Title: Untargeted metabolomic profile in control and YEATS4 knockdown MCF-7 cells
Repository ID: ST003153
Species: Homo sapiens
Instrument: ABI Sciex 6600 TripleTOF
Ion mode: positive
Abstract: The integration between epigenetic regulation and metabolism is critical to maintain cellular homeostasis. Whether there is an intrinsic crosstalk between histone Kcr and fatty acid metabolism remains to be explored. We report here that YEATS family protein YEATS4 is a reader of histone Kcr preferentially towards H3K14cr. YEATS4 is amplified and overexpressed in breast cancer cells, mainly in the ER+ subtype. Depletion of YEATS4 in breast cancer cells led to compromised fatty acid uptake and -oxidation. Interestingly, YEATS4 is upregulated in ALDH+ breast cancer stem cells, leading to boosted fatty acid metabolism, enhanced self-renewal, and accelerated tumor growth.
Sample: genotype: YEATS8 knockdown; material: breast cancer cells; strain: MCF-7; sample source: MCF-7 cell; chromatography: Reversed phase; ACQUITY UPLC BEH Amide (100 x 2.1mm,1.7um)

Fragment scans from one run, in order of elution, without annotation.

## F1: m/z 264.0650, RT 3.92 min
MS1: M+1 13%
Mz <- c(56.967, 67.982, 72.961, 81.996, 85.031, 98.977, 144.106, 145.001, 147.014, 158.030, 160.046, 160.997, 172.012, 174.029, 176.043, 186.026, 190.026, 204.042)
int <- c(7, 36, 4, 3, 100, 14, 3, 2, 12, 3, 6, 3, 3, 3, 14, 12, 8, 18)

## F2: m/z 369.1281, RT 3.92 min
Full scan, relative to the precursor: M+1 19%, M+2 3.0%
Mz <- c(56.966, 67.982, 72.961, 120.085, 147.015, 160.048, 160.995, 166.091, 172.011, 174.029, 176.043, 178.059, 186.030, 190.025, 204.040, 222.051, 351.113, 369.127)
int <- c(3, 7, 2, 6, 10, 4, 2, 2, 1, 2, 8, 1, 7, 2, 100, 6, 1, 5)

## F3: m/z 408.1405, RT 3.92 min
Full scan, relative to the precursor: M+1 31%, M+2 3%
Mz <- c(156.018, 170.031, 176.041, 184.011, 186.028, 197.049, 199.064, 204.040, 222.055, 243.054, 261.064, 277.063, 363.114, 391.102, 408.143)
int <- c(4, 1, 1, 2, 3, 6, 1, 18, 2, 100, 6, 3, 4, 2, 3)

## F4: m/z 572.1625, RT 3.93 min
Mz <- c(156.017, 184.021, 186.028, 188.075, 197.047, 204.038, 205.104, 227.090, 229.036, 243.054, 261.064, 277.063, 363.125, 391.113, 408.143, 480.104, 481.096, 572.164)
int <- c(1, 1, 1, 1, 1, 2, 1, 1, 1, 15, 3, 1, 3, 2, 1, 1, 2, 100)

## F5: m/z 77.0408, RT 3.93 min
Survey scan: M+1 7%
Mz <- c(43.783, 45.023, 45.913, 47.004, 47.952, 48.055, 48.992, 50.017, 51.027, 51.920, 52.067, 52.798, 58.668, 59.037, 60.304, 60.591, 60.790, 61.008)
int <- c(50, 43, 43, 43, 43, 43, 50, 100, 100, 43, 43, 50, 43, 43, 43, 43, 43, 50)

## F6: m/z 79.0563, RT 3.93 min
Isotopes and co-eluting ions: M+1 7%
Mz <- c(40.947, 42.027, 46.957, 47.900, 49.011, 50.015, 51.025, 52.022, 52.237, 52.977, 54.916, 56.031, 57.967, 59.829, 60.757, 61.012, 65.005, 77.039)
int <- c(10, 10, 10, 10, 10, 23, 57, 11, 11, 10, 10, 10, 11, 10, 10, 11, 23, 100)

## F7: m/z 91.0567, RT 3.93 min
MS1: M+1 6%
Mz <- c(41.041, 42.998, 45.055, 50.019, 50.963, 52.015, 53.003, 54.010, 58.972, 61.014, 62.014, 63.025, 65.041, 66.994, 71.105, 72.093, 73.090, 91.055)
int <- c(14, 6, 6, 6, 7, 6, 6, 6, 6, 7, 7, 21, 100, 6, 6, 6, 6, 85)

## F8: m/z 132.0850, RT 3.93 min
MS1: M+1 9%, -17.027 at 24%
Mz <- c(41.028, 53.041, 54.032, 56.910, 62.931, 77.038, 78.045, 79.060, 86.101, 89.041, 91.056, 93.056, 104.065, 105.080, 115.059, 117.058, 130.068, 132.087)
int <- c(5, 9, 5, 5, 9, 9, 9, 5, 5, 9, 9, 9, 9, 9, 23, 100, 18, 14)

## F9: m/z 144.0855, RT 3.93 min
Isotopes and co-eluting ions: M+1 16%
Mz <- c(49.012, 53.040, 58.071, 58.981, 63.028, 65.039, 77.044, 84.081, 89.041, 91.058, 102.970, 115.058, 116.055, 117.075, 127.061, 128.052, 142.065, 144.086)
int <- c(3, 6, 3, 6, 3, 6, 13, 13, 13, 37, 17, 25, 10, 59, 16, 16, 13, 100)

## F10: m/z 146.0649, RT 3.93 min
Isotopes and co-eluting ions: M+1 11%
Mz <- c(58.999, 62.930, 65.041, 71.059, 72.084, 77.043, 80.082, 84.081, 90.049, 91.056, 94.071, 100.021, 103.034, 103.866, 117.061, 118.068, 143.073, 144.086)
int <- c(5, 2, 7, 2, 2, 2, 2, 2, 2, 100, 2, 2, 2, 2, 43, 70, 3, 3)

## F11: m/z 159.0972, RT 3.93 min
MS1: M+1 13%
Mz <- c(54.986, 71.954, 89.043, 91.056, 98.978, 103.056, 105.070, 115.058, 116.052, 117.059, 118.070, 130.070, 131.073, 132.084, 140.050, 142.070, 143.077, 159.098)
int <- c(8, 3, 4, 4, 18, 3, 8, 69, 11, 100, 3, 70, 11, 99, 5, 40, 5, 8)

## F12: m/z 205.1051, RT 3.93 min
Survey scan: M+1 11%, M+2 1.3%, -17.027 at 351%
Mz <- c(74.026, 91.056, 115.058, 117.067, 118.068, 130.070, 132.086, 142.070, 143.077, 144.086, 146.064, 159.097, 170.066, 188.077)
int <- c(2, 4, 7, 4, 100, 6, 17, 10, 15, 22, 82, 5, 9, 3)

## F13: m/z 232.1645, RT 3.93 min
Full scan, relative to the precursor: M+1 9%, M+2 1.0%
Mz <- c(57.036, 60.082, 71.052, 85.031, 144.107)
int <- c(1, 4, 1, 100, 1)

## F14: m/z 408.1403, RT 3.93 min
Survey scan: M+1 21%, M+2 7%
Mz <- c(60.082, 85.031, 144.106, 156.018, 197.049, 204.040, 243.052, 261.066, 363.114, 408.140)
int <- c(3, 100, 2, 1, 2, 5, 48, 3, 2, 2)

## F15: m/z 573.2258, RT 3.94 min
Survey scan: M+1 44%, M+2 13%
Mz <- c(120.088, 156.020, 166.089, 188.075, 197.045, 204.040, 205.102, 243.054, 261.069, 277.061, 363.117, 369.132, 391.116, 406.900, 408.137, 447.152)
int <- c(1, 1, 3, 3, 2, 2, 5, 29, 2, 2, 1, 3, 3, 1, 100, 3)

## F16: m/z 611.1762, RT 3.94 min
Mz <- c(166.087, 243.054, 281.073, 355.096, 356.089, 407.073, 408.140, 427.114, 446.095, 520.113, 528.625, 573.173, 611.174)
int <- c(1, 1, 1, 1, 2, 1, 12, 2, 2, 1, 2, 2, 100)

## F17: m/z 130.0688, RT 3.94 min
Mz <- c(41.037, 43.033, 45.962, 49.943, 51.029, 51.895, 53.040, 60.059, 63.890, 70.067, 71.062, 77.042, 84.085, 102.047, 103.063, 109.884, 128.053, 130.071)
int <- c(12, 10, 10, 10, 10, 10, 10, 24, 10, 100, 24, 36, 12, 12, 36, 12, 12, 61)

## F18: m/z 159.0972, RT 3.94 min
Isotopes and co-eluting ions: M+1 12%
Mz <- c(54.988, 71.951, 77.039, 89.039, 98.978, 103.060, 105.072, 115.056, 116.051, 117.060, 118.065, 130.070, 131.073, 132.084, 140.050, 142.070, 143.084, 159.099)
int <- c(3, 10, 4, 3, 18, 3, 19, 72, 16, 95, 4, 64, 9, 100, 5, 29, 4, 5)

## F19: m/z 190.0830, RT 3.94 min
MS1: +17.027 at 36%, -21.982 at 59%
Mz <- c(56.967, 79.045, 83.052, 84.044, 92.055, 98.060, 115.060, 116.084, 117.078, 118.068, 119.074, 120.074, 143.077, 144.089, 145.084, 146.092, 148.076, 172.073)
int <- c(38, 19, 19, 57, 19, 19, 19, 19, 19, 76, 38, 100, 38, 38, 57, 57, 38, 38)

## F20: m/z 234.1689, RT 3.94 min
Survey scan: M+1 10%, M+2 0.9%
Mz <- c(43.056, 44.059, 57.036, 58.066, 60.082, 61.085, 71.051, 72.052, 73.056, 85.030, 86.034, 87.036, 111.046, 144.108, 145.110, 155.070, 191.158, 234.167)
int <- c(3, 1, 2, 1, 12, 3, 2, 2, 1, 100, 50, 69, 1, 1, 2, 2, 2, 2)

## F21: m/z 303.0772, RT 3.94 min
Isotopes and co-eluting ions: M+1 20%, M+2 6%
Mz <- c(85.028, 87.037, 98.975, 132.087, 147.014, 156.019, 160.047, 171.004, 184.011, 186.028, 197.045, 199.064, 200.005, 204.040, 225.041, 229.039, 243.055, 261.064)
int <- c(11, 7, 22, 5, 5, 36, 5, 7, 12, 15, 23, 7, 10, 13, 16, 13, 100, 7)

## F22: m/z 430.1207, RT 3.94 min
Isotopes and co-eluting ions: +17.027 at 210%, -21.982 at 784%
Mz <- c(98.977, 156.019, 168.018, 186.024, 204.046, 205.051, 243.057, 264.059, 265.065, 299.036, 300.051, 301.035, 339.053, 352.102, 369.119, 370.138, 371.050, 430.123)
int <- c(5, 5, 5, 5, 20, 9, 12, 5, 7, 5, 7, 5, 7, 5, 7, 16, 5, 100)

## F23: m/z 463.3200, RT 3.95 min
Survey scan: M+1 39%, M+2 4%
Mz <- c(60.082, 85.028, 144.109, 173.083, 232.163)
int <- c(1, 6, 1, 6, 100)

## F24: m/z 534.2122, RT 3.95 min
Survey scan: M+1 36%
Mz <- c(85.030, 120.083, 166.094, 173.089, 204.042, 222.049, 232.161, 246.187, 324.103, 351.103, 369.125, 408.140)
int <- c(4, 2, 3, 4, 7, 2, 100, 2, 2, 3, 72, 2)

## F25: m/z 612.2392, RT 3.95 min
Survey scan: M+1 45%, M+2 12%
Mz <- c(144.969, 151.146, 159.995, 188.075, 204.036, 205.110, 223.091, 243.048, 261.064, 355.083, 357.093, 369.130, 402.129, 408.135, 427.112, 430.132, 447.152, 529.631)
int <- c(1, 1, 1, 6, 3, 5, 3, 17, 3, 4, 3, 15, 4, 21, 3, 7, 100, 3)

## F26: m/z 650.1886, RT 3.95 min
Mz <- c(90.128, 120.054, 188.069, 189.815, 219.809, 227.093, 243.052, 258.767, 342.670, 373.197, 408.143, 419.222, 447.147, 466.125, 485.093, 590.731, 612.182, 650.190)
int <- c(1, 1, 1, 1, 1, 1, 3, 1, 1, 3, 4, 6, 18, 5, 4, 3, 5, 100)

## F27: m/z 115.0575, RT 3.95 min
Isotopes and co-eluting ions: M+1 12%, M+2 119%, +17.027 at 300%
Mz <- c(41.016, 43.964, 45.047, 46.067, 50.077, 55.062, 56.968, 57.907, 59.021, 63.026, 68.069, 70.068, 70.985, 71.969, 72.078, 73.967, 75.995, 89.045)
int <- c(43, 43, 43, 43, 43, 43, 43, 43, 43, 43, 43, 43, 43, 43, 43, 43, 43, 100)

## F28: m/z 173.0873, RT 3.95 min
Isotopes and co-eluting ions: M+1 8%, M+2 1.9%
Mz <- c(43.019, 44.018, 48.026, 50.982, 53.002, 55.055, 56.005, 56.987, 59.064, 60.989, 83.051, 84.049, 85.031, 86.103, 111.040, 112.929, 117.058, 118.071)
int <- c(21, 21, 21, 21, 21, 25, 21, 21, 21, 21, 25, 25, 100, 25, 25, 25, 50, 25)

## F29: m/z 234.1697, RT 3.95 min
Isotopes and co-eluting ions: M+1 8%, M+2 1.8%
Mz <- c(43.053, 57.035, 58.038, 60.081, 61.086, 71.051, 72.054, 73.053, 83.049, 85.030, 86.033, 87.034, 111.050, 129.084, 130.071, 144.111, 146.109, 234.167)
int <- c(1, 2, 1, 9, 2, 2, 1, 1, 1, 100, 54, 67, 1, 1, 1, 1, 3, 1)

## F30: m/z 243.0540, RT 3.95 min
Mz <- c(56.967, 82.001, 85.028, 86.036, 87.033, 98.981, 99.978, 100.982, 156.019, 168.020, 170.033, 174.027, 184.019, 186.024, 197.047, 199.064, 211.023, 229.034)
int <- c(28, 19, 64, 47, 100, 38, 19, 28, 96, 19, 19, 19, 19, 19, 28, 19, 19, 19)
